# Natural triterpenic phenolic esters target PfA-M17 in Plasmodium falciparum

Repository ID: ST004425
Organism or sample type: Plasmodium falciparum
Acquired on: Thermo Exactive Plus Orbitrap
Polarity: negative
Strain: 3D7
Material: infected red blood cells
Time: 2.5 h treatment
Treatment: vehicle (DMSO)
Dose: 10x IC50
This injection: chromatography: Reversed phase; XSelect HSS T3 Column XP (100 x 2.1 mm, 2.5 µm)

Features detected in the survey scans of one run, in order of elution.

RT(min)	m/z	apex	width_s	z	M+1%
3.69	128.035	1.7e6	6	-	-
3.70	87.045	3.9e6	10	-	-
3.70	155.001	6.4e5	20	1	3
3.70	223.019	5.7e5	10	1	7
3.72	156.990	5.0e5	17	-	-
3.72	201.025	4.5e5	11	1	13
3.74	174.956	5.4e5	18	-	-
3.75	133.033	1.2e6	2	-	-
3.75	137.040	1.0e6	2	-	-
3.75	88.040	9.7e5	3	-	-
3.76	301.064	6.5e5	8	1	11
3.79	115.003	1.3e6	4	-	-
3.80	88.040	2.6e6	4	-	-
3.81	214.033	2.0e6	11	1	7
3.82	141.016	2.8e6	4	-	-
3.82	88.040	2.5e6	4	-	-
3.83	87.045	3.7e6	5	1	4
3.83	114.019	7.1e5	5	-	-
3.85	88.040	3.9e6	5	-	-
3.85	87.045	3.7e6	9	-	-
3.85	442.068	4.5e5	20	1	16
3.86	114.019	7.8e5	2	-	-
3.87	88.040	3.4e6	4	-	-
3.88	137.040	3.8e6	7	-	-
3.88	250.092	7.6e5	9	1	11
3.89	115.003	2.5e6	6	-	-
3.89	171.040	6.4e5	3	-	-
3.89	189.051	4.5e5	3	-	-
3.90	137.040	4.0e6	3	-	-
3.90	87.045	3.6e6	2	-	-
3.90	114.019	8.9e5	3	-	-
3.90	174.956	4.9e5	2	-	-
3.91	88.040	4.0e6	2	-	-
3.92	115.003	2.8e6	3	-	-
3.92	265.068	1.0e6	3	-	-
3.92	292.061	6.2e5	4	-	-
3.93	141.016	1.9e6	5	-	-
3.93	187.108	4.5e5	3	-	-
3.94	214.032	1.3e6	3	-	-
3.94	171.040	1.1e6	3	-	-
3.94	174.956	4.9e5	5	-	-
3.95	115.003	3.4e6	4	-	-
3.95	265.067	1.5e6	3	-	-
3.95	114.019	1.1e6	3	-	-
3.97	115.003	3.2e6	3	-	-
3.97	292.060	6.8e5	5	1	7
3.98	87.045	3.7e6	5	-	-
3.98	187.108	6.5e5	5	1	10
4.00	265.067	1.8e6	5	1	10
4.00	114.019	1.2e6	3	-	-
4.01	115.003	3.6e6	3	1	5
4.01	171.040	1.8e6	4	-	-
4.02	292.059	8.1e5	9	-	-
4.03	87.045	3.5e6	4	-	-
4.05	115.003	3.0e6	4	-	-
4.05	171.040	2.2e6	2	-	-
4.05	189.051	1.8e6	8	-	-
4.08	132.032	3.1e6	3	-	-
4.08	132.032	1.1e6	7	-	-
4.08	134.034	7.7e5	3	-	-
4.08	132.033	6.6e5	3	-	-
4.08	287.053	5.1e5	5	-	-
4.10	88.040	3.5e6	4	-	-
4.10	114.019	7.6e5	3	-	-
4.11	174.956	5.0e5	63	-	-
4.12	322.088	9.4e5	15	1	11
4.12	217.002	7.8e5	4	-	-
4.14	214.033	1.9e6	14	-	-
4.14	114.019	5.4e5	6	-	-
4.15	133.033	2.5e6	5	1	17
4.16	137.040	1.7e6	5	-	-
4.17	171.041	4.6e6	11	1	7
4.17	189.051	3.4e6	11	-	-
4.18	88.040	1.5e6	5	-	-
4.19	87.045	3.4e6	2	-	-
4.19	146.045	1.8e6	11	-	-
4.19	211.033	4.8e5	11	1	6
4.23	141.016	4.1e6	2	-	-
4.23	87.045	3.7e6	3	-	-
4.28	219.061	6.0e5	16	-	-
4.30	87.045	4.0e6	4	-	-
4.30	219.077	5.7e5	6	1	12
4.31	116.928	8.4e5	22	-	-
4.32	228.062	1.8e6	14	1	9
4.33	268.054	6.9e5	13	1	9
4.34	341.146	1.2e6	7	1	15
4.41	303.094	7.1e5	18	1	10
4.43	87.045	4.2e6	12	-	-
4.44	156.990	4.5e5	62	-	-
4.53	87.045	4.1e6	3	-	-
4.54	360.115	1.5e6	16	1	13
4.59	132.030	1.7e6	7	-	-
4.63	87.045	4.2e6	8	-	-
4.68	203.067	1.6e6	15	1	8
4.68	185.056	5.1e5	15	1	8
4.74	87.045	4.3e6	7	-	-
4.76	87.045	3.9e6	3	-	-
4.78	233.077	2.2e6	16	1	9
4.78	132.030	1.1e6	3	-	-
4.79	260.088	5.5e5	21	-	-
4.85	116.928	8.1e5	40	-	-
4.85	155.001	8.0e5	63	-	-
4.85	223.019	7.7e5	56	-	-
4.85	96.969	5.6e5	51	-	-
4.87	87.045	4.3e6	3	1	5
4.90	87.045	4.2e6	4	1	5
4.93	87.045	4.2e6	3	-	-
4.93	231.098	4.4e5	13	1	10
4.96	87.045	4.4e6	4	-	-
4.99	87.045	4.2e6	3	-	-
5.02	165.040	1.2e6	6	1	5
5.03	217.002	2.5e6	59	-	-
5.03	201.025	7.4e5	61	-	-
5.03	232.975	5.6e5	60	1	8
5.06	333.058	2.2e6	11	1	10
5.06	192.033	2.0e6	6	1	6
5.07	290.099	2.7e6	11	1	12
5.09	261.058	5.1e5	6	1	10
5.14	272.088	2.5e6	13	1	12
5.15	203.067	4.7e5	6	1	8
5.18	197.054	1.6e6	5	-	-
5.20	135.029	1.3e6	2	-	-
5.21	277.053	2.8e6	8	1	9
5.21	413.090	1.4e6	5	1	15
5.22	437.069	1.3e6	6	1	12
5.23	165.040	6.3e5	3	-	-
5.24	141.016	3.6e6	2	-	-
5.24	135.029	2.8e6	6	1	4
5.25	258.037	3.8e6	18	1	7
5.25	475.124	4.8e5	5	1	15
5.30	274.104	1.0e6	5	1	12
5.30	242.014	7.3e5	17	-	-
5.30	323.014	6.1e5	9	1	9
5.31	174.956	4.8e5	5	-	-
5.33	176.056	1.4e6	6	1	6
5.34	336.086	5.5e5	5	1	12
5.37	174.956	4.7e5	4	-	-
5.38	269.075	6.9e5	6	1	13
5.43	272.053	8.5e5	14	1	9
5.55	217.002	2.5e6	59	1	7
5.55	547.120	1.4e6	39	1	18
5.56	174.956	4.7e5	13	-	-
5.57	267.071	4.2e6	8	1	10
5.67	249.977	5.3e5	89	-	-
5.72	438.235	5.0e5	36	-	-
5.81	223.019	8.9e5	53	-	-
5.85	418.831	4.8e5	117	-	-
5.90	241.011	5.1e5	8	1	7
5.95	176.056	6.7e5	28	1	7
5.97	247.093	4.4e6	26	1	10
5.97	232.975	1.5e6	67	1	3
5.97	269.075	4.9e5	24	-	-
6.00	158.118	4.3e5	117	-	-
6.01	249.977	6.1e5	59	-	-
6.05	87.045	3.8e6	5	-	-
6.05	245.042	2.0e6	9	1	7
6.05	155.001	7.9e5	86	-	-
6.06	164.071	8.4e5	3	-	-
6.14	141.016	4.5e6	2	-	-
6.17	211.001	6.1e5	21	-	-
6.22	329.150	6.4e5	6	1	20
6.22	260.059	5.6e5	8	1	10
6.23	246.074	2.7e6	11	1	13
6.23	351.132	9.2e5	7	1	19
6.23	147.045	7.8e5	8	1	10
6.27	141.016	4.0e6	2	-	-
6.27	87.045	3.6e6	3	-	-
6.31	87.045	3.7e6	13	-	-
6.35	87.045	4.0e6	3	-	-
6.37	87.045	3.9e6	4	-	-
6.39	87.045	3.8e6	4	-	-
6.41	267.073	2.0e6	6	1	11
6.45	158.118	5.7e5	37	1	9
6.47	96.969	8.3e5	11	-	-
6.54	304.114	9.8e5	23	1	14
6.54	119.035	4.6e5	33	-	-
6.55	467.033	1.4e6	11	1	12
6.61	87.045	4.3e6	2	1	5
6.64	565.010	4.3e5	8	1	12
6.66	543.029	1.3e6	8	1	11
6.66	140.976	1.1e6	4	-	-
6.69	122.966	4.6e5	4	-	-
6.70	87.045	4.4e6	3	-	-
6.71	178.972	3.3e6	13	-	-
6.72	98.973	5.1e5	4	-	-
6.72	220.942	4.8e5	4	-	-
6.72	160.935	4.4e5	20	-	-
6.73	140.976	2.2e6	4	-	-
6.74	174.946	8.2e5	9	-	-
6.74	139.980	4.7e5	6	1	4
6.76	216.928	2.5e6	10	-	-
6.76	140.976	2.4e6	3	-	-
6.76	314.904	1.6e6	11	-	-
6.76	196.950	1.4e6	3	-	-
6.76	98.973	7.9e5	2	-	-
6.76	196.894	7.5e5	23	-	-
6.76	198.917	4.5e5	11	-	-
6.77	116.928	1.0e6	21	-	-
6.79	510.857	8.4e5	14	-	-
6.80	412.881	1.5e6	13	-	-
6.80	122.966	7.4e5	10	-	-
6.81	139.980	6.2e5	4	-	-
6.82	116.928	1.3e6	5	-	-
6.83	178.939	6.4e5	5	-	-
6.83	158.925	4.6e5	3	-	-
6.83	608.834	4.5e5	13	-	-
6.84	98.973	2.2e6	5	-	-
6.84	139.980	6.5e5	2	-	-
6.85	140.976	3.1e6	7	-	-
6.87	196.950	4.3e6	6	-	-
6.87	231.098	1.2e6	9	1	10
6.88	116.928	1.3e6	22	-	-
6.88	178.972	1.0e6	3	-	-
6.89	96.995	1.1e6	6	-	-
6.90	156.990	2.5e6	6	-	-
6.91	178.939	1.2e6	5	-	-
6.92	140.976	3.9e6	4	-	-
6.92	206.085	6.5e5	5	-	-
6.93	345.069	9.5e5	21	-	-
6.94	158.925	1.3e6	7	-	-
6.94	292.911	6.3e5	9	-	-
6.95	176.932	1.4e6	3	-	-
6.95	176.931	1.0e6	7	-	-
6.96	176.056	5.7e5	17	-	-
6.97	194.973	6.9e5	3	-	-
6.98	194.966	1.2e6	5	-	-
6.98	194.958	5.4e5	15	-	-
6.99	195.021	1.1e6	3	-	-
6.99	194.956	7.0e5	7	-	-
7.00	292.914	1.8e6	9	-	-
7.01	177.939	5.1e5	6	-	-
7.02	292.914	2.2e6	16	-	-
7.02	158.925	1.7e6	5	-	-
7.02	402.091	5.9e5	15	-	-
7.02	588.856	4.9e5	19	-	-
7.02	293.059	5.9e5	7	-	-
7.02	391.903	4.3e5	23	-	-
7.03	178.939	2.4e6	10	-	-
7.04	392.903	1.9e6	27	-	-
7.04	782.805	5.2e5	22	-	-
7.05	195.950	1.9e6	23	-	-
7.05	537.737	7.3e5	20	-	-
7.05	490.880	6.4e5	28	-	-
7.08	292.931	2.3e6	21	-	-
7.08	139.980	1.6e6	10	-	-
7.08	293.926	1.2e6	26	-	-
7.08	194.559	8.1e5	7	-	-
7.08	390.912	4.3e5	15	-	-
7.09	132.946	7.3e5	34	-	-
7.10	176.939	2.6e6	8	-	-
7.10	292.929	2.1e6	16	-	-
7.10	245.042	1.2e6	18	-	-
7.10	292.933	8.0e5	20	-	-
7.10	195.243	4.8e5	5	-	-
7.11	194.871	1.4e6	11	-	-
7.11	220.942	1.2e6	18	-	-
7.14	194.926	1.6e6	3	-	-
7.14	177.940	5.4e5	15	-	-
7.14	292.887	5.2e5	7	-	-
7.14	176.918	4.4e5	3	-	-
7.15	684.829	2.0e6	27	-	-
7.16	194.974	7.6e5	11	-	-
7.17	300.908	5.5e5	23	-	-
7.18	139.980	1.5e6	5	-	-
7.19	176.939	1.7e6	11	-	-
7.19	122.966	1.5e6	20	-	-
7.19	496.861	5.0e5	32	-	-
7.20	156.990	4.5e6	6	-	-
7.20	220.942	1.3e6	11	-	-
7.20	194.980	4.3e5	5	-	-
7.20	194.953	1.1e6	3	-	-
7.20	194.966	1.0e6	7	-	-
7.21	139.980	1.3e6	8	-	-
7.21	194.927	1.1e6	5	-	-
7.22	194.950	4.6e6	9	-	-
7.22	176.939	1.2e6	7	-	-
7.22	398.885	4.7e5	30	-	-
7.24	122.966	1.4e6	14	-	-
7.25	156.990	3.0e6	3	-	-
7.26	194.927	1.0e6	3	-	-
7.27	194.966	1.0e6	3	-	-
7.27	119.034	9.1e5	43	-	-
7.28	116.928	1.0e6	5	-	-
7.28	194.872	7.1e5	2	-	-
7.29	194.942	1.6e6	3	-	-
7.30	141.016	1.1e6	5	-	-
7.30	195.021	5.5e5	6	-	-
7.31	193.035	2.0e6	5	-	-
7.31	216.928	7.5e5	12	-	-
7.32	178.972	1.3e6	2	-	-
7.33	177.040	1.2e6	2	-	-
7.34	116.928	1.0e6	3	-	-
7.35	89.024	6.7e5	8	-	-
7.36	196.950	2.2e6	5	-	-
7.36	552.952	1.8e6	6	1	10
7.36	650.928	7.1e5	5	1	9
7.37	139.980	1.2e6	5	-	-
7.37	204.123	8.2e5	10	1	11
7.37	110.975	4.4e5	5	-	-
7.38	519.050	1.5e6	4	1	12
7.40	429.057	1.6e6	6	1	12
7.40	153.103	5.6e5	7	1	9
7.40	141.016	3.5e6	6	-	-
7.41	261.028	2.2e6	13	1	7
7.42	87.045	4.8e6	3	-	-
7.42	288.217	6.8e5	5	1	16
7.43	216.928	2.1e6	8	-	-
7.43	314.904	1.5e6	10	-	-
7.43	304.229	1.1e6	5	1	15
7.43	116.928	7.5e5	4	-	-
7.44	178.972	3.8e6	9	1	2
7.44	217.002	8.8e5	5	1	6
7.44	150.055	7.8e5	4	1	10
7.44	236.077	7.1e5	13	1	9
7.44	110.975	6.6e5	9	-	-
7.44	158.118	5.3e5	8	1	11
7.45	372.080	9.3e5	5	1	10
7.45	172.134	7.3e5	5	1	7
7.46	274.104	3.0e6	7	1	10
7.46	349.053	5.2e5	8	1	10
7.47	208.952	5.4e5	8	-	-
7.48	423.029	7.1e5	5	1	12
7.49	280.238	2.8e6	3	1	17
7.49	345.275	8.8e5	3	1	18
7.49	344.243	8.6e5	3	1	18
7.49	219.087	6.8e5	4	1	10
7.49	275.197	6.7e5	3	1	13
7.49	218.103	6.7e5	3	-	-
7.49	272.186	4.7e5	7	1	14
7.49	290.196	4.4e5	6	1	13
7.49	221.102	4.3e5	6	-	-
7.50	132.946	1.8e6	2	-	-
7.50	103.040	1.5e6	4	1	5
7.50	89.024	1.4e6	5	1	4
7.50	273.218	7.2e5	4	1	14
7.50	202.144	5.8e5	8	1	9
7.50	155.001	5.5e5	9	-	-
7.51	321.230	2.3e6	3	1	17
7.51	316.215	2.0e6	3	1	15
7.51	320.199	1.3e6	3	1	18
7.51	119.035	1.3e6	12	-	-
7.51	211.074	1.0e6	3	1	8
7.51	322.170	9.5e5	2	1	19
7.51	308.199	9.2e5	3	1	12
7.51	387.009	8.3e5	5	1	7
7.51	402.091	6.7e5	7	1	11
7.51	174.956	6.1e5	14	-	-
7.51	321.194	5.9e5	2	-	-
7.51	248.141	5.8e5	3	1	14
7.51	266.152	5.5e5	3	1	12
7.51	195.042	5.5e5	5	1	8
7.51	197.058	5.2e5	3	-	-
7.51	194.058	4.8e5	4	-	-
7.52	289.032	4.3e6	4	1	8
7.52	250.157	2.8e6	3	1	13
7.52	284.154	1.8e6	3	1	14
7.52	154.928	1.7e6	7	-	-
7.52	286.134	1.6e6	3	1	12
7.52	249.173	1.5e6	4	1	13
7.52	156.925	5.8e5	7	-	-
7.52	264.173	4.6e5	4	1	23
7.53	177.040	3.9e6	10	1	7
7.53	216.092	1.5e6	3	1	8
7.53	214.113	1.4e6	3	1	10
7.53	270.139	9.2e5	3	1	11
7.53	116.972	6.9e5	4	-	-
7.54	134.943	1.9e6	7	-	-
7.54	325.114	1.7e6	5	1	13
7.54	134.894	1.3e6	4	-	-
7.55	197.807	3.8e6	5	1	2
7.55	229.011	3.6e6	5	1	6
7.55	204.091	9.1e5	13	-	-
7.55	326.988	6.2e5	5	1	7
7.55	94.925	5.6e5	9	-	-
7.56	195.810	3.0e6	5	1	2
7.59	272.088	8.8e5	5	1	9
7.60	326.064	7.5e5	5	1	13
7.61	132.946	2.8e6	6	-	-
7.62	87.045	3.9e6	2	-	-
7.64	87.045	3.9e6	4	-	-
7.66	268.982	1.1e6	5	1	4
7.66	146.045	1.1e6	2	-	-
7.66	206.982	1.0e6	5	1	4
7.66	343.019	1.0e6	4	1	7
7.66	172.009	9.5e5	4	-	-
7.66	228.964	4.8e5	5	1	3
7.67	96.969	3.6e6	2	-	-
7.69	87.045	3.7e6	6	-	-
7.69	199.804	5.7e5	11	-	-
7.72	94.925	4.6e5	4	-	-
7.73	290.087	7.5e5	8	1	11
7.74	89.024	3.0e6	2	-	-
7.78	125.001	1.3e6	2	-	-
7.83	125.001	1.9e6	6	1	3
7.83	233.077	1.1e6	5	1	8
7.83	94.925	4.8e5	7	-	-
7.84	260.153	3.0e6	17	1	14
7.85	157.025	2.3e6	5	1	5
7.85	203.067	6.2e5	5	1	7
7.89	128.035	9.5e5	2	-	-
